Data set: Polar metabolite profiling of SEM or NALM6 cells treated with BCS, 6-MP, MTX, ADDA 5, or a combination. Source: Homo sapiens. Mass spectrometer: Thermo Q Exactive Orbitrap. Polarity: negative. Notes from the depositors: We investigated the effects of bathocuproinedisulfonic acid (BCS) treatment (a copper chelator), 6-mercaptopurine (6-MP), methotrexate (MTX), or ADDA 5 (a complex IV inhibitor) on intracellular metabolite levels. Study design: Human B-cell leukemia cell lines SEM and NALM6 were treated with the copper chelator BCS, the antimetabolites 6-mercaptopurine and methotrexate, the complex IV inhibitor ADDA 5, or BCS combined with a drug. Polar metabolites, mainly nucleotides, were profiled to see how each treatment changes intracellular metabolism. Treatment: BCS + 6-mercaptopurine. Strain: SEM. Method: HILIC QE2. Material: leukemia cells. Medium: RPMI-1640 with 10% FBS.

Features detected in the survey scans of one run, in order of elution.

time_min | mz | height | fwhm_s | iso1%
8.59 | 344.031 | 1.3e6 | 8 | -
8.59 | 362.042 | 1.2e6 | 13 | -
8.59 | 214.997 | 1.1e6 | 19 | -
8.59 | 249.025 | 9.0e5 | 12 | -
8.59 | 98.967 | 6.1e5 | 23 | -
8.59 | 222.992 | 5.2e5 | 4 | -
8.59 | 88.012 | 5.1e5 | 18 | -
8.59 | 302.052 | 5.0e5 | 58 | -
8.59 | 86.001 | 4.9e5 | 16 | -
8.59 | 389.053 | 4.9e5 | 4 | -
8.59 | 283.987 | 4.2e5 | 8 | -
8.59 | 445.044 | 2.8e5 | 6 | -
8.59 | 373.079 | 2.5e5 | 15 | -
8.59 | 360.038 | 2.5e5 | 10 | -
8.59 | 361.023 | 2.4e5 | 12 | -
8.59 | 258.062 | 2.4e5 | 4 | -
8.59 | 333.063 | 2.3e5 | 10 | -
8.59 | 304.068 | 2.3e5 | 41 | -
8.59 | 253.057 | 2.0e5 | 4 | -
8.61 | 378.037 | 5.0e5 | 10 | -
8.62 | 182.989 | 1.5e6 | 15 | -
8.62 | 247.046 | 1.5e6 | 13 | 13
8.62 | 409.044 | 1.1e6 | 9 | 19
8.62 | 202.974 | 6.0e5 | 12 | -
8.62 | 408.047 | 4.3e5 | 7 | -
8.62 | 264.073 | 3.1e5 | 4 | -
8.62 | 232.047 | 2.9e5 | 4 | -
8.62 | 439.073 | 2.4e5 | 9 | -
8.62 | 391.014 | 1.8e5 | 3 | -
8.62 | 325.067 | 1.7e5 | 4 | -
8.64 | 297.023 | 2.5e5 | 11 | -
8.64 | 379.033 | 1.9e6 | 10 | 16
8.64 | 127.005 | 1.1e6 | 15 | -
8.64 | 148.023 | 8.7e5 | 13 | -
8.64 | 406.044 | 5.3e5 | 9 | -
8.64 | 226.013 | 5.2e5 | 24 | -
8.64 | 216.994 | 4.5e5 | 13 | -
8.64 | 586.993 | 2.8e5 | 9 | 14
8.64 | 124.989 | 2.7e5 | 13 | -
8.64 | 228.010 | 2.4e5 | 7 | -
8.64 | 237.062 | 2.4e5 | 4 | -
8.64 | 540.084 | 2.4e5 | 4 | -
8.64 | 423.005 | 2.4e5 | 9 | -
8.64 | 419.065 | 1.8e5 | 4 | -
8.64 | 347.032 | 1.8e5 | 9 | -
8.64 | 405.048 | 1.7e5 | 7 | -
8.67 | 145.033 | 1.0e6 | 13 | -
8.67 | 193.025 | 6.1e5 | 12 | -
8.67 | 405.068 | 4.0e5 | 23 | -
8.67 | 72.993 | 3.9e5 | 44 | -
8.67 | 281.028 | 3.5e5 | 7 | -
8.67 | 296.015 | 2.6e5 | 6 | -
8.67 | 244.047 | 2.1e5 | 16 | -
8.67 | 305.016 | 1.8e5 | 4 | -
8.67 | 244.058 | 1.7e5 | 4 | -
8.69 | 405.029 | 2.8e5 | 9 | 10
8.69 | 401.066 | 5.9e5 | 7 | -
8.69 | 134.047 | 5.6e5 | 12 | -
8.69 | 308.099 | 5.2e5 | 12 | -
8.69 | 506.981 | 4.6e5 | 13 | 24
8.69 | 196.987 | 3.4e5 | 9 | -
8.69 | 512.090 | 2.6e5 | 10 | -
8.72 | 85.029 | 2.0e6 | 13 | -
8.72 | 96.970 | 9.4e5 | 28 | -
8.72 | 215.033 | 8.9e5 | 12 | -
8.72 | 145.028 | 4.8e5 | 6 | -
8.72 | 202.037 | 3.2e5 | 6 | -
8.72 | 244.023 | 3.2e5 | 5 | -
8.72 | 307.031 | 3.2e5 | 13 | -
8.72 | 515.089 | 3.1e5 | 12 | -
8.72 | 371.047 | 2.9e5 | 16 | -
8.72 | 210.984 | 2.5e5 | 13 | -
8.72 | 423.059 | 2.3e5 | 9 | -
8.72 | 92.928 | 2.3e5 | 6 | -
8.72 | 94.925 | 1.9e5 | 6 | -
8.72 | 319.031 | 1.8e5 | 6 | -
8.74 | 141.032 | 2.0e6 | 12 | -
8.74 | 231.052 | 1.0e6 | 12 | -
8.74 | 118.052 | 8.7e5 | 13 | -
8.74 | 423.090 | 7.4e5 | 10 | 27
8.74 | 393.079 | 3.6e5 | 10 | -
8.74 | 484.020 | 2.7e5 | 15 | 42
8.74 | 395.084 | 2.5e5 | 16 | 11
8.74 | 220.047 | 2.4e5 | 16 | -
8.77 | 323.062 | 1.5e6 | 28 | 17
8.77 | 130.052 | 1.3e6 | 7 | -
8.77 | 242.080 | 9.7e5 | 8 | 6
8.77 | 234.062 | 7.6e5 | 11 | -
8.77 | 439.149 | 7.4e5 | 10 | 20
8.77 | 208.987 | 7.2e5 | 29 | -
8.77 | 123.021 | 3.3e5 | 10 | -
8.77 | 292.074 | 2.7e5 | 9 | 31
8.77 | 138.003 | 2.4e5 | 16 | -
8.78 | 364.057 | 1.9e6 | 10 | -
8.79 | 305.052 | 1.5e6 | 12 | -
8.79 | 308.068 | 6.5e5 | 16 | -
8.79 | 179.021 | 6.4e5 | 18 | -
8.79 | 155.036 | 6.3e5 | 16 | -
8.79 | 375.086 | 6.3e5 | 9 | 24
8.79 | 139.053 | 5.0e5 | 22 | -
8.79 | 333.046 | 2.6e5 | 28 | -
8.79 | 155.994 | 2.3e5 | 22 | -
8.79 | 165.021 | 2.1e5 | 9 | -
8.79 | 114.021 | 2.1e5 | 18 | -
8.79 | 432.061 | 1.9e5 | 16 | 41
8.79 | 219.071 | 1.7e5 | 7 | -
8.79 | 374.090 | 1.7e5 | 7 | -
8.81 | 311.062 | 2.0e6 | 11 | 12
8.81 | 211.002 | 1.3e6 | 9 | -
8.81 | 215.057 | 6.8e5 | 15 | -
8.81 | 139.986 | 6.2e5 | 18 | -
8.81 | 369.085 | 5.4e5 | 11 | 11
8.81 | 391.089 | 4.7e5 | 13 | 21
8.81 | 357.068 | 3.9e5 | 12 | -
8.81 | 237.062 | 3.1e5 | 15 | -
8.81 | 223.000 | 2.9e5 | 7 | -
8.81 | 173.046 | 2.4e5 | 15 | -
8.81 | 562.955 | 2.4e5 | 18 | -
8.81 | 245.039 | 2.1e5 | 16 | -
8.81 | 345.068 | 1.9e5 | 9 | -
8.83 | 578.949 | 1.8e5 | 24 | 21
8.84 | 337.059 | 2.1e6 | 17 | -
8.84 | 163.075 | 6.9e5 | 21 | -
8.84 | 124.000 | 4.4e5 | 28 | -
8.84 | 280.029 | 4.2e5 | 16 | -
8.84 | 294.083 | 3.2e5 | 16 | -
8.84 | 249.062 | 3.1e5 | 19 | -
8.84 | 318.096 | 2.5e5 | 10 | -
8.84 | 137.026 | 2.5e5 | 19 | -
8.84 | 162.014 | 2.3e5 | 16 | -
8.84 | 197.023 | 2.2e5 | 10 | -
8.86 | 373.045 | 3.3e5 | 8 | 10
8.86 | 355.034 | 2.0e5 | 10 | -
8.86 | 422.144 | 1.9e5 | 8 | -
8.86 | 407.084 | 1.7e5 | 19 | -
8.86 | 353.071 | 7.5e5 | 9 | -
8.86 | 145.022 | 6.6e5 | 16 | -
8.86 | 233.067 | 6.5e5 | 14 | -
8.86 | 171.007 | 6.2e5 | 12 | -
8.86 | 336.063 | 6.2e5 | 17 | -
8.86 | 143.036 | 4.9e5 | 21 | -
8.86 | 284.041 | 4.2e5 | 13 | 7
8.86 | 252.034 | 2.9e5 | 16 | -
8.86 | 331.088 | 2.5e5 | 9 | -
8.86 | 295.067 | 2.2e5 | 19 | -
8.86 | 186.042 | 2.0e5 | 22 | -
8.86 | 115.078 | 1.9e5 | 19 | -
8.86 | 317.050 | 1.9e5 | 13 | -
8.86 | 363.094 | 1.8e5 | 18 | -
8.89 | 125.026 | 1.2e6 | 19 | 9
8.89 | 165.097 | 6.0e5 | 10 | -
8.89 | 287.041 | 4.9e5 | 18 | -
8.89 | 187.023 | 3.6e5 | 12 | -
8.89 | 251.078 | 3.4e5 | 13 | -
8.89 | 256.096 | 3.0e5 | 10 | -
8.89 | 159.031 | 2.7e5 | 15 | -
8.89 | 274.972 | 1.9e5 | 16 | -
8.89 | 135.058 | 1.8e5 | 22 | -
8.91 | 353.054 | 1.1e6 | 17 | 16
8.91 | 154.063 | 4.9e5 | 22 | -
8.91 | 199.983 | 4.6e5 | 32 | -
8.91 | 310.067 | 3.3e5 | 15 | -
8.91 | 92.048 | 3.1e5 | 12 | -
8.91 | 352.058 | 3.0e5 | 16 | -
8.91 | 469.101 | 3.0e5 | 13 | 22
8.91 | 110.026 | 2.9e5 | 25 | -
8.91 | 74.025 | 2.6e5 | 26 | -
8.91 | 338.062 | 2.4e5 | 12 | -
8.91 | 138.987 | 2.2e5 | 22 | -
8.91 | 267.061 | 2.1e5 | 10 | -
8.93 | 320.965 | 2.6e5 | 19 | -
8.94 | 151.005 | 1.8e6 | 16 | -
8.94 | 247.046 | 1.3e6 | 15 | 11
8.94 | 438.094 | 4.9e5 | 10 | -
8.94 | 382.080 | 4.3e5 | 16 | -
8.94 | 377.054 | 4.2e5 | 12 | 14
8.94 | 193.036 | 3.3e5 | 15 | -
8.94 | 382.068 | 2.9e5 | 15 | -
8.94 | 229.036 | 2.9e5 | 18 | -
8.94 | 162.042 | 2.8e5 | 26 | -
8.94 | 380.064 | 2.5e5 | 19 | 28
8.94 | 367.069 | 2.5e5 | 9 | -
8.94 | 144.970 | 2.2e5 | 12 | -
8.94 | 284.268 | 1.8e5 | 14 | -
8.96 | 381.084 | 2.1e5 | 15 | -
8.96 | 246.062 | 1.8e5 | 13 | -
8.96 | 334.078 | 2.1e6 | 17 | 13
8.96 | 439.090 | 1.6e6 | 10 | 17
8.96 | 291.072 | 1.5e6 | 24 | -
8.96 | 383.064 | 1.1e6 | 16 | 16
8.96 | 276.073 | 3.5e5 | 26 | -
8.96 | 168.055 | 2.6e5 | 10 | -
8.96 | 280.068 | 2.5e5 | 16 | -
8.96 | 165.099 | 2.5e5 | 6 | -
8.96 | 118.016 | 2.2e5 | 24 | -
8.96 | 378.067 | 2.2e5 | 16 | -
8.96 | 428.095 | 2.0e5 | 23 | -
8.96 | 325.998 | 1.8e5 | 12 | -
8.96 | 124.018 | 1.8e5 | 16 | -
8.98 | 271.057 | 3.5e5 | 13 | -
8.99 | 168.014 | 2.0e6 | 12 | -
8.99 | 169.063 | 7.0e5 | 18 | -
8.99 | 133.042 | 5.1e5 | 16 | -
8.99 | 321.081 | 4.8e5 | 18 | -
8.99 | 419.064 | 4.4e5 | 10 | 14
8.99 | 255.992 | 3.0e5 | 13 | -
8.99 | 364.070 | 2.2e5 | 13 | -
8.99 | 212.003 | 1.8e5 | 9 | -
8.99 | 170.047 | 1.7e5 | 19 | -
9.01 | 377.073 | 3.0e5 | 13 | -
9.01 | 435.079 | 2.5e6 | 16 | 19
9.01 | 343.042 | 1.9e6 | 17 | 15
9.01 | 335.062 | 1.6e6 | 13 | -
9.01 | 563.950 | 9.3e5 | 19 | 32
9.01 | 80.965 | 8.3e5 | 26 | -
9.01 | 123.010 | 3.2e5 | 21 | -
9.01 | 136.042 | 1.9e5 | 22 | -
9.01 | 167.000 | 1.9e5 | 15 | -
9.01 | 122.026 | 1.8e5 | 24 | -
9.04 | 465.070 | 3.9e5 | 10 | 9
9.04 | 137.037 | 3.6e5 | 19 | -
9.04 | 401.058 | 2.7e5 | 11 | -
9.04 | 121.042 | 2.7e5 | 16 | -
9.04 | 98.025 | 2.6e5 | 26 | -
9.04 | 166.055 | 2.2e5 | 13 | -
9.05 | 363.038 | 5.4e5 | 10 | -
9.05 | 379.033 | 2.1e5 | 10 | -
9.05 | 381.049 | 1.8e5 | 15 | -
9.06 | 168.044 | 6.0e5 | 13 | -
9.06 | 383.986 | 4.9e5 | 13 | -
9.06 | 409.044 | 4.7e5 | 8 | 20
9.06 | 144.032 | 2.8e5 | 12 | -
9.06 | 333.028 | 2.7e5 | 7 | -
9.06 | 219.176 | 2.4e5 | 24 | -
9.06 | 172.026 | 2.2e5 | 24 | -
9.06 | 184.993 | 2.0e5 | 9 | -
9.06 | 116.037 | 1.9e5 | 19 | -
9.06 | 86.025 | 1.8e5 | 25 | -
9.06 | 407.064 | 1.8e5 | 10 | -
9.08 | 346.056 | 1.1e6 | 11 | -
9.08 | 663.107 | 3.9e5 | 9 | 26
9.08 | 362.042 | 1.7e5 | 9 | -
9.08 | 391.033 | 1.1e6 | 9 | -
9.08 | 151.052 | 6.8e5 | 15 | -
9.08 | 102.020 | 5.5e5 | 24 | -
9.08 | 408.060 | 3.3e5 | 9 | -
9.08 | 445.043 | 2.4e5 | 7 | -
9.08 | 345.028 | 2.0e5 | 11 | -
9.10 | 349.059 | 1.1e6 | 7 | 11
9.10 | 390.037 | 3.0e5 | 9 | -
9.11 | 662.104 | 1.9e6 | 9 | -
9.11 | 540.054 | 1.6e6 | 9 | 16
9.11 | 319.048 | 5.3e5 | 6 | -
9.11 | 347.043 | 4.6e5 | 7 | -
9.11 | 317.033 | 4.3e5 | 7 | 21
9.11 | 149.037 | 3.7e5 | 13 | -
9.11 | 185.988 | 2.0e5 | 25 | -
9.11 | 266.088 | 1.9e5 | 28 | -
9.11 | 698.082 | 1.7e5 | 7 | -
9.13 | 449.075 | 4.9e5 | 7 | 14
9.13 | 348.063 | 3.7e5 | 7 | -
9.13 | 363.057 | 3.1e5 | 13 | -
9.13 | 429.049 | 2.6e5 | 6 | -
9.13 | 361.023 | 2.2e5 | 6 | -
9.13 | 374.042 | 2.4e6 | 36 | -
9.13 | 203.021 | 8.4e5 | 22 | -
9.13 | 387.038 | 7.9e5 | 6 | 12
9.13 | 189.005 | 6.3e5 | 6 | -
9.13 | 88.988 | 6.1e5 | 15 | -
9.13 | 126.021 | 3.3e5 | 16 | -
9.13 | 143.109 | 2.8e5 | 25 | -
9.13 | 409.063 | 2.5e5 | 4 | -
9.13 | 123.058 | 2.4e5 | 13 | -
9.13 | 447.059 | 2.4e5 | 6 | -
9.13 | 479.085 | 2.1e5 | 6 | -
9.13 | 309.916 | 2.1e5 | 7 | -
9.13 | 373.058 | 2.0e5 | 4 | -
9.13 | 390.998 | 1.8e5 | 6 | -
9.13 | 448.079 | 1.7e5 | 6 | -
9.13 | 350.073 | 1.7e5 | 6 | -
9.15 | 369.004 | 2.2e5 | 14 | -
9.16 | 838.140 | 2.4e6 | 6 | 22
9.16 | 192.024 | 1.9e6 | 15 | -
9.16 | 607.939 | 1.1e6 | 20 | 35
9.16 | 217.036 | 7.4e5 | 7 | -
9.16 | 201.041 | 7.0e5 | 15 | -
9.16 | 322.022 | 5.4e5 | 12 | -
9.16 | 126.005 | 5.2e5 | 12 | -
9.16 | 456.087 | 4.5e5 | 7 | -
9.16 | 230.067 | 3.9e5 | 6 | -
9.16 | 155.000 | 3.5e5 | 16 | -
9.16 | 242.177 | 3.0e5 | 6 | -
9.16 | 341.073 | 2.9e5 | 4 | -
9.16 | 233.031 | 2.4e5 | 6 | -
9.16 | 262.065 | 2.2e5 | 4 | -
9.16 | 281.471 | 2.1e5 | 4 | -
9.16 | 478.070 | 1.9e5 | 4 | -
9.16 | 316.036 | 1.8e5 | 7 | -
9.16 | 321.014 | 1.7e5 | 6 | -
9.18 | 379.053 | 5.2e5 | 10 | 32
9.18 | 300.040 | 2.5e6 | 10 | 9
9.18 | 127.053 | 1.7e6 | 13 | -
9.18 | 73.029 | 7.3e5 | 6 | -
9.18 | 339.057 | 6.2e5 | 10 | -
9.18 | 369.057 | 6.1e5 | 11 | -
9.18 | 365.036 | 5.4e5 | 6 | -
9.18 | 148.035 | 4.7e5 | 22 | -
9.18 | 405.068 | 3.7e5 | 10 | -
9.18 | 395.084 | 3.5e5 | 4 | -
9.18 | 393.080 | 3.4e5 | 7 | -
9.18 | 551.071 | 2.5e5 | 4 | -
9.18 | 619.099 | 2.3e5 | 6 | -
9.21 | 170.011 | 1.1e6 | 6 | -
9.21 | 317.053 | 4.3e5 | 6 | -
9.21 | 275.042 | 3.1e5 | 4 | -
9.23 | 217.047 | 2.2e6 | 12 | -
9.23 | 272.089 | 1.2e6 | 44 | -
9.23 | 117.009 | 1.2e6 | 19 | -
9.23 | 360.094 | 3.2e5 | 4 | -
9.23 | 372.032 | 2.9e5 | 6 | -
9.25 | 260.993 | 1.6e6 | 6 | -
9.25 | 276.988 | 1.6e6 | 6 | -
9.25 | 364.992 | 1.2e6 | 6 | -
9.25 | 229.987 | 1.0e6 | 3 | -
9.25 | 426.938 | 6.4e5 | 6 | -
9.25 | 365.994 | 5.3e5 | 6 | -
9.25 | 363.038 | 4.9e5 | 6 | 18
9.25 | 335.043 | 3.4e5 | 6 | -
9.25 | 539.026 | 3.1e5 | 6 | -
9.25 | 362.993 | 1.9e5 | 6 | -
9.25 | 211.003 | 5.8e5 | 6 | -
9.25 | 303.466 | 5.3e5 | 4 | -
9.25 | 271.004 | 5.0e5 | 10 | -
9.25 | 262.056 | 4.6e5 | 4 | -
9.28 | 231.063 | 1.2e6 | 16 | -
9.28 | 73.029 | 9.9e5 | 19 | -
9.28 | 353.993 | 7.8e5 | 16 | 10
9.28 | 332.076 | 6.0e5 | 55 | -
9.28 | 472.056 | 4.9e5 | 10 | -
9.28 | 407.012 | 4.6e5 | 7 | -
9.28 | 232.066 | 4.0e5 | 4 | -
9.30 | 117.021 | 7.1e5 | 6 | -
9.30 | 374.053 | 6.9e5 | 9 | -
9.33 | 86.001 | 2.7e6 | 20 | -
9.33 | 182.010 | 2.0e6 | 42 | -
9.33 | 176.021 | 1.9e6 | 9 | -
9.33 | 157.015 | 1.2e6 | 22 | -
9.33 | 389.014 | 5.1e5 | 23 | -
9.33 | 308.981 | 3.8e5 | 4 | -
9.33 | 397.111 | 3.5e5 | 4 | -
9.35 | 409.099 | 1.4e6 | 34 | -
9.35 | 131.036 | 1.4e6 | 22 | -
9.35 | 361.048 | 7.3e5 | 16 | -
9.35 | 365.037 | 4.1e5 | 4 | -
9.35 | 449.075 | 4.0e5 | 4 | -
9.35 | 274.057 | 3.7e5 | 6 | -
9.35 | 503.081 | 3.4e5 | 4 | -
9.37 | 432.061 | 6.0e5 | 12 | -
9.38 | 375.003 | 1.6e6 | 16 | 24
9.38 | 229.977 | 1.3e6 | 10 | -
9.38 | 175.968 | 1.2e6 | 20 | -
9.38 | 253.002 | 1.1e6 | 12 | -
9.38 | 114.972 | 4.7e5 | 13 | -
9.38 | 423.078 | 4.6e5 | 9 | 5
9.38 | 333.068 | 4.5e5 | 4 | -
9.38 | 263.041 | 4.3e5 | 4 | -
9.38 | 407.045 | 3.4e5 | 4 | -
9.40 | 406.009 | 1.8e6 | 29 | -
9.40 | 393.014 | 8.1e5 | 7 | -
9.40 | 175.272 | 7.8e5 | 6 | -
9.40 | 349.042 | 5.9e5 | 4 | -
9.40 | 445.091 | 3.6e5 | 4 | -
9.40 | 535.075 | 3.4e5 | 10 | -
9.40 | 411.078 | 3.3e5 | 4 | -
9.43 | 112.989 | 1.6e6 | 23 | -
9.43 | 131.048 | 1.1e6 | 12 | -
9.43 | 283.264 | 7.9e5 | 51 | -
9.43 | 234.992 | 7.8e5 | 18 | -
9.43 | 549.058 | 6.2e5 | 18 | 17
9.43 | 375.015 | 4.8e5 | 4 | -
9.43 | 379.089 | 4.6e5 | 4 | -
9.43 | 571.054 | 4.2e5 | 4 | 7
9.43 | 348.057 | 4.1e5 | 10 | -
9.45 | 391.089 | 5.6e5 | 16 | -
9.45 | 301.057 | 3.6e5 | 4 | -
9.45 | 309.046 | 3.0e5 | 4 | -
9.47 | 135.058 | 1.1e6 | 9 | -
9.47 | 359.059 | 9.6e5 | 6 | -
9.47 | 337.089 | 9.4e5 | 13 | 8
9.47 | 290.990 | 7.2e5 | 20 | -
9.47 | 345.058 | 6.7e5 | 18 | 9
9.47 | 176.091 | 6.0e5 | 6 | -
9.47 | 231.051 | 4.1e5 | 18 | -
9.47 | 242.067 | 3.6e5 | 7 | -
9.47 | 433.062 | 2.9e5 | 4 | -
9.47 | 279.061 | 2.3e5 | 4 | -
9.50 | 327.047 | 1.6e6 | 16 | 22
9.50 | 373.029 | 1.1e6 | 4 | -
9.50 | 351.072 | 8.4e5 | 3 | -
9.50 | 130.016 | 6.1e5 | 28 | -
